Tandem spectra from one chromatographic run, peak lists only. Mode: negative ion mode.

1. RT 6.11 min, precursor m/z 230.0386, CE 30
41.9994:16 61.9896:100 82.9729:12 83.9794:12 122.9675:25 123.9741:20 145.0609:11 168.0425:56

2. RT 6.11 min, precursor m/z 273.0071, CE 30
82.9747:6 150.0174:8 167.0437:14 188.9398:100

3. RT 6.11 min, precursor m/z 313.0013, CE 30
82.9736:5 127.0515:15 145.0625:31 162.9615:46 166.9393:6 166.9454:4 167.0415:53 188.9400:100 206.9333:5 207.0352:10 228.9216:32 272.9989:6

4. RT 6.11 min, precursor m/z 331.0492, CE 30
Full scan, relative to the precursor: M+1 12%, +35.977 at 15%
57.9791:6 59.0147:80 59.9548:8 99.0035:13 141.0174:15 164.9738:11 166.9427:19 167.0393:14 167.0481:36 186.9599:14 186.9663:6 204.9706:100 248.9724:7

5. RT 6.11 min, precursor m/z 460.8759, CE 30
294.9037:30 334.8961:100 378.8829:39 378.9745:19 398.8817:30

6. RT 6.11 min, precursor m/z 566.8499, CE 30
400.8631:23 400.8773:70 440.8696:74 482.8830:6 484.8627:31 484.9286:100 484.9497:29

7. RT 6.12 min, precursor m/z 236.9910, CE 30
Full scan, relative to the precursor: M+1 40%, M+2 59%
59.0126:100

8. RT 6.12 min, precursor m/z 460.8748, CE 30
273.0160:10 294.8944:20 294.9196:6 296.9044:12 334.8936:100 378.8743:49 378.9701:34 398.8839:17

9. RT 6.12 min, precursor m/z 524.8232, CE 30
294.9148:8 400.8687:100 418.9810:13 484.8330:18 484.8565:23

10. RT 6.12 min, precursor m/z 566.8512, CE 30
400.8503:45 400.8742:28 400.9045:11 440.8378:36 440.8525:48 484.8333:75 484.9369:100 484.9633:75

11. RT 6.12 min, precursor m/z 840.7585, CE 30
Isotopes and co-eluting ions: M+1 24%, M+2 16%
145.0658:25 758.7780:100 840.7571:60

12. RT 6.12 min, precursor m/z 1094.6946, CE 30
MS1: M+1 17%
141.0102:36 1010.7439:96 1094.7092:100

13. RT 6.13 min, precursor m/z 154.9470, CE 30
59.0142:100 136.9481:4

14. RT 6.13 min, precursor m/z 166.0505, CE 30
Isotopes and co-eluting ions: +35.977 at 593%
59.0137:100

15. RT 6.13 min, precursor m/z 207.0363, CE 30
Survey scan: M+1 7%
41.9984:12 56.9979:38 82.9744:41 100.9731:15 122.9699:23 150.0143:58 167.0427:100

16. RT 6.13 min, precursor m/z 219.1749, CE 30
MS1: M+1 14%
59.0147:20 219.1748:100

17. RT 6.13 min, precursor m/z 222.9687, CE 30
59.0141:100

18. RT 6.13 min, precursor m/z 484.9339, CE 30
400.8728:100 440.8732:9 467.9053:8 467.9453:5

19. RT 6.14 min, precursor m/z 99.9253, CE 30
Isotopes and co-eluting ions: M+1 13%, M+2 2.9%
99.9290:100

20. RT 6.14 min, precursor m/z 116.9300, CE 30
59.0136:12 99.9257:100 116.9270:25

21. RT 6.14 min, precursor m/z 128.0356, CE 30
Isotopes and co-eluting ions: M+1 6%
45.9950:100

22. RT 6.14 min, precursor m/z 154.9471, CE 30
59.0142:100 76.9692:5 136.9360:6

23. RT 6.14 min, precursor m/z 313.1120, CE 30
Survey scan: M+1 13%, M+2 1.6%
109.0394:17 127.0531:84 128.0323:13 145.0609:100 148.0437:9 162.9601:14 167.0220:10 167.0433:86 188.9427:82 207.0339:32 228.9158:11 272.9047:64 272.9220:12 273.0067:6

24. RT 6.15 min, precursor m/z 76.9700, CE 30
59.9686:84 76.9713:100

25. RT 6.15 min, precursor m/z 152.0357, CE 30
45.9940:100

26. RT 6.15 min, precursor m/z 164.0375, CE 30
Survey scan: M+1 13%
62.9912:100

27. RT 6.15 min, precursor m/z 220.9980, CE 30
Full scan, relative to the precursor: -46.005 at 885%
59.0126:100

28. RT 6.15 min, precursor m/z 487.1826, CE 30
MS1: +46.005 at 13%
128.0410:38 145.0564:60 145.0615:100 442.8405:35

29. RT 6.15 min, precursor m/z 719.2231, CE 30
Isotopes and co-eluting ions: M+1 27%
149.0412:3 455.1435:16 543.1494:11 569.1743:2 719.2150:100

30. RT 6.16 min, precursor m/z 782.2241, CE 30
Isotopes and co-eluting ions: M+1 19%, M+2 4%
61.9878:8 719.2217:10 782.2285:100

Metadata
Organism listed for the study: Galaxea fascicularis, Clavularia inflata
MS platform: ABI Sciex 6600 TripleTOF
Preparation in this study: Frozen holobiont ground, extracted with methanol/acetonitrile/water (2:2:1), dried, reconstituted in acetonitrile/water; HILIC (BEH Amide) LC-MS/MS on TripleTOF 6600, IDA, positive and negative modes.
Sample: method: HILIC, negative mode; time: 72 h; material: whole coral holobiont; treatment: control (27 °C)
Study: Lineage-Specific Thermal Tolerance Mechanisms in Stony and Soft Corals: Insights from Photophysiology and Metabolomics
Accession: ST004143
